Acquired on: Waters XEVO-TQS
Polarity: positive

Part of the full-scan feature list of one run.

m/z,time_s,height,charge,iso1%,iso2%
328.806,533,5.3e6,-,-,-
368.490,533,4.9e6,-,-,-
182.619,533,4.7e6,-,-,-
610.493,533,4.0e6,-,-,-
152.536,533,3.9e6,-,-,-
149.400,534,6.5e6,-,-,-
280.802,534,6.5e6,-,-,-
280.738,534,5.1e6,-,-,-
344.872,534,4.9e6,-,-,-
183.131,534,4.5e6,-,-,-
328.998,534,4.0e6,-,-,-
189.083,534,3.8e6,-,-,-
281.122,535,6.5e6,-,-,-
644.672,535,6.2e6,-,-,-
344.936,535,5.3e6,-,-,-
281.250,535,4.7e6,-,-,-
120.982,535,4.4e6,-,-,-
645.312,536,6.4e6,-,-,-
158.617,536,5.4e6,-,-,-
139.223,536,5.3e6,-,-,-
415.085,536,5.2e6,-,-,-
118.357,536,4.9e6,-,-,-
414.893,536,4.5e6,-,-,-
181.723,536,4.3e6,-,-,-
120.726,536,4.3e6,-,-,-
415.149,536,4.1e6,-,-,-
252.960,536,4.0e6,-,-,-
360.233,537,6.1e6,-,-,-
280.995,537,5.7e6,-,-,-
279.394,537,5.1e6,-,-,-
173.082,537,5.0e6,-,-,-
55.696,537,4.4e6,-,-,-
415.213,537,4.2e6,-,-,-
606.781,537,4.1e6,-,-,-
415.021,537,3.9e6,-,-,-
355.624,538,6.9e6,-,-,-
144.920,538,6.3e6,-,-,-
177.178,538,6.1e6,-,-,-
176.794,538,5.7e6,-,-,-
281.058,538,5.5e6,-,-,-
173.146,538,5.3e6,-,-,-
182.939,538,4.5e6,-,-,-
326.886,538,4.0e6,-,-,-
644.736,539,6.6e6,-,-,-
176.730,539,6.0e6,-,-,-
173.018,539,5.8e6,-,-,-
227.294,539,5.5e6,-,-,-
645.504,539,5.3e6,-,-,-
121.046,539,4.8e6,-,-,-
173.274,539,4.6e6,-,-,-
115.861,539,4.2e6,-,-,-
182.875,539,4.2e6,-,-,-
120.598,539,3.8e6,-,-,-
158.553,539,3.8e6,-,-,-
144.536,539,3.7e6,-,-,-
182.811,540,4.8e6,-,-,-
180.314,540,4.8e6,-,-,-
368.617,540,4.3e6,-,-,-
158.937,540,4.2e6,-,-,-
329.062,540,4.2e6,-,-,-
123.798,540,4.1e6,-,-,-
645.760,540,3.5e6,-,-,-
283.043,541,4.9e6,-,-,-
368.425,541,4.7e6,-,-,-
280.610,541,4.6e6,-,-,-
120.662,541,4.6e6,-,-,-
199.196,541,4.5e6,-,-,-
183.835,541,4.4e6,-,-,-
367.401,542,6.7e6,-,-,-
360.361,542,5.5e6,-,-,-
368.362,542,5.3e6,-,-,-
356.265,542,5.2e6,-,-,-
356.137,542,5.0e6,-,-,-
123.670,542,5.0e6,-,-,-
172.826,542,4.9e6,-,-,-
115.733,542,4.6e6,-,-,-
182.747,542,4.3e6,-,-,-
176.538,542,3.6e6,-,-,-
177.114,543,5.7e6,-,-,-
360.297,543,5.3e6,-,-,-
368.810,543,4.7e6,-,-,-
144.856,543,4.4e6,-,-,-
56.208,543,4.1e6,-,-,-
328.742,543,3.7e6,-,-,-
608.445,544,6.7e6,-,-,-
280.866,544,6.0e6,-,-,-
368.297,544,5.5e6,-,-,-
644.608,544,5.3e6,-,-,-
59.345,544,4.9e6,-,-,-
645.440,544,4.8e6,-,-,-
144.728,544,4.8e6,-,-,-
158.745,544,4.3e6,-,-,-
183.195,544,3.5e6,-,-,-
359.913,545,6.1e6,-,-,-
226.974,545,5.0e6,-,-,-
128.022,545,4.6e6,-,-,-
277.218,546,5.5e6,-,-,-
280.930,546,5.3e6,-,-,-
276.642,546,4.9e6,-,-,-
145.048,546,4.3e6,-,-,-
189.019,546,3.9e6,-,-,-
358.441,547,7.0e6,-,-,-
355.945,547,5.8e6,-,-,-
120.790,547,4.5e6,-,-,-
127.894,547,4.3e6,-,-,-
111.189,547,3.6e6,-,-,-
277.090,548,6.2e6,-,-,-
355.816,548,5.9e6,-,-,-
176.922,548,5.6e6,-,-,-
606.589,548,5.2e6,-,-,-
139.159,548,4.9e6,-,-,-
55.824,548,4.7e6,-,-,-
120.854,548,4.6e6,-,-,-
360.425,548,4.5e6,-,-,-
173.210,548,4.1e6,-,-,-
326.822,548,3.7e6,-,-,-
360.105,549,6.2e6,-,-,-
606.653,549,4.8e6,-,-,-
277.154,549,4.5e6,-,-,-
157.529,549,3.9e6,-,-,-
176.602,550,5.0e6,-,-,-
122.006,550,4.9e6,-,-,-
326.758,550,4.5e6,-,-,-
281.315,550,4.5e6,-,-,-
120.918,550,4.3e6,-,-,-
158.809,550,4.3e6,-,-,-
157.337,550,4.3e6,-,-,-
144.792,550,4.2e6,-,-,-
115.733,550,4.2e6,-,-,-
144.472,550,3.8e6,-,-,-
124.054,550,3.8e6,-,-,-
127.958,550,3.7e6,-,-,-
240.799,551,7.1e6,-,-,-
241.247,551,6.5e6,-,-,-
360.169,551,6.4e6,-,-,-
356.008,551,6.2e6,-,-,-
645.376,551,5.2e6,-,-,-
115.605,551,4.1e6,-,-,-
121.110,551,4.1e6,-,-,-
161.113,551,3.5e6,-,-,-
240.863,552,7.0e6,-,-,-
356.201,552,5.7e6,-,-,-
386.923,552,5.4e6,-,-,-
355.880,552,5.0e6,-,-,-
344.744,552,4.7e6,-,-,-
227.358,552,4.2e6,-,-,-
165.465,552,4.0e6,-,-,-
144.600,552,3.9e6,-,-,-
445.104,552,3.8e6,-,-,-
118.357,552,3.7e6,-,-,-
241.183,553,5.6e6,-,-,-
277.026,553,5.2e6,-,-,-
281.379,553,4.2e6,-,-,-
344.936,553,4.1e6,-,-,-
360.041,554,6.7e6,-,-,-
359.977,554,5.7e6,-,-,-
386.795,554,4.8e6,-,-,-
345.192,554,4.7e6,-,-,-
386.859,554,4.7e6,-,-,-
128.022,554,4.3e6,-,-,-
56.208,554,3.9e6,-,-,-
386.539,554,3.5e6,-,-,-
241.055,555,6.9e6,-,-,-
240.735,555,6.3e6,-,-,-
240.671,555,5.9e6,-,-,-
386.731,555,5.6e6,-,-,-
359.785,555,5.4e6,-,-,-
356.328,555,5.0e6,-,-,-
345.064,555,4.8e6,-,-,-
387.243,555,4.4e6,-,-,-
165.529,555,4.1e6,-,-,-
345.128,555,4.1e6,-,-,-
386.475,555,3.5e6,-,-,-
161.177,555,3.3e6,-,-,-
359.657,556,6.7e6,-,-,-
359.721,556,6.2e6,-,-,-
220.510,556,6.0e6,-,-,-
276.898,556,5.8e6,-,-,-
276.834,556,5.2e6,-,-,-
444.720,556,5.0e6,-,-,-
386.987,556,4.8e6,-,-,-
387.179,556,4.6e6,-,-,-
606.717,556,4.5e6,-,-,-
240.991,557,6.6e6,-,-,-
240.543,557,5.5e6,-,-,-
386.667,557,5.1e6,-,-,-
157.465,557,5.0e6,-,-,-
610.429,557,4.7e6,-,-,-
144.984,557,4.1e6,-,-,-
142.807,557,3.8e6,-,-,-
645.312,558,5.9e6,-,-,-
276.962,558,5.9e6,-,-,-
123.798,558,4.8e6,-,-,-
240.095,558,4.7e6,-,-,-
172.890,558,4.5e6,-,-,-
239.839,558,4.3e6,-,-,-
239.967,558,4.1e6,-,-,-
218.397,558,3.9e6,-,-,-
444.912,558,3.8e6,-,-,-
160.665,558,3.4e6,-,-,-
158.873,559,5.1e6,-,-,-
239.775,559,4.4e6,-,-,-
444.656,559,3.6e6,-,-,-
240.607,560,6.6e6,-,-,-
387.051,560,5.7e6,-,-,-
239.903,560,4.8e6,-,-,-
158.681,560,4.3e6,-,-,-
345.000,560,4.0e6,-,-,-
283.107,560,3.5e6,-,-,-
166.425,560,3.2e6,-,-,-
240.927,561,6.9e6,-,-,-
240.479,561,4.8e6,-,-,-
240.159,561,4.7e6,-,-,-
240.287,561,4.2e6,-,-,-
183.579,562,5.4e6,-,-,-
55.952,562,4.9e6,-,-,-
156.312,562,3.9e6,-,-,-
276.706,562,3.4e6,-,-,-
241.311,563,5.5e6,-,-,-
56.144,563,3.9e6,-,-,-
55.760,563,3.8e6,-,-,-
280.546,563,3.5e6,-,-,-
226.526,563,3.4e6,-,-,-
173.018,564,4.9e6,-,-,-
158.233,564,4.4e6,-,-,-
226.718,564,4.1e6,-,-,-
128.214,564,4.0e6,-,-,-
226.654,564,4.0e6,-,-,-
226.782,564,3.9e6,-,-,-
327.142,564,3.7e6,-,-,-
253.856,564,3.3e6,-,-,-
227.038,565,5.2e6,-,-,-
281.187,565,4.6e6,-,-,-
239.711,565,4.6e6,-,-,-
173.082,565,3.6e6,-,-,-
139.095,566,5.7e6,-,-,-
144.728,566,4.6e6,-,-,-
279.330,566,4.4e6,-,-,-
177.178,567,4.1e6,-,-,-
127.830,567,3.5e6,-,-,-
226.334,568,6.2e6,-,-,-
55.696,568,4.9e6,-,-,-
225.822,569,7.2e6,-,-,-
110.933,569,6.2e6,-,-,-
226.462,569,3.5e6,-,-,-
141.079,569,3.4e6,-,-,-
142.679,569,3.1e6,-,-,-
172.954,570,5.6e6,-,-,-
281.122,570,4.7e6,-,-,-
59.409,570,4.1e6,-,-,-
199.964,570,3.4e6,-,-,-
226.206,571,7.1e6,-,-,-
225.758,571,6.8e6,-,-,-
225.694,571,6.6e6,-,-,-
225.566,571,5.8e6,-,-,-
226.398,571,5.8e6,-,-,-
173.210,571,3.8e6,-,-,-
226.590,572,5.6e6,-,-,-
227.102,572,4.2e6,-,-,-
158.361,572,3.9e6,-,-,-
98.068,572,3.3e6,-,-,-
142.807,572,2.7e6,-,-,-
172.890,573,3.8e6,-,-,-
345.064,573,3.3e6,-,-,-
144.536,573,3.2e6,-,-,-
226.910,574,5.1e6,-,-,-
123.606,574,4.5e6,-,-,-
56.208,574,3.7e6,-,-,-
144.664,574,3.4e6,-,-,-
149.208,575,4.4e6,-,-,-
281.315,575,4.1e6,-,-,-
240.607,575,3.8e6,-,-,-
140.695,575,3.2e6,-,-,-
326.758,576,5.7e6,-,-,-
227.230,576,4.2e6,-,-,-
329.190,577,5.0e6,-,-,-
128.150,578,4.7e6,-,-,-
327.206,578,4.2e6,-,-,-
128.214,578,3.5e6,-,-,-
141.847,578,3.4e6,-,-,-
120.982,578,2.9e6,-,-,-
140.759,579,3.2e6,-,-,-
145.112,580,3.4e6,-,-,-
281.058,580,3.1e6,-,-,-
56.273,580,2.8e6,-,-,-
166.425,581,4.5e6,-,-,-
328.422,583,4.7e6,-,-,-
150.424,583,3.9e6,-,-,-
326.374,583,3.4e6,-,-,-
143.127,583,3.0e6,-,-,-
606.461,583,2.6e6,-,-,-
144.664,584,4.1e6,-,-,-
609.789,584,2.9e6,-,-,-
55.568,587,3.4e6,-,-,-
328.806,588,5.2e6,-,-,-
110.741,589,4.6e6,-,-,-
121.814,589,4.2e6,-,-,-
127.830,589,4.1e6,-,-,-
149.144,589,3.9e6,-,-,-
128.278,589,3.5e6,-,-,-
142.679,591,3.1e6,-,-,-
252.896,592,3.5e6,-,-,-
124.246,592,3.0e6,-,-,-
141.911,593,3.6e6,-,-,-
184.795,593,2.6e6,-,-,-
279.330,593,2.6e6,-,-,-
173.082,594,3.1e6,-,-,-
177.242,594,2.8e6,-,-,-
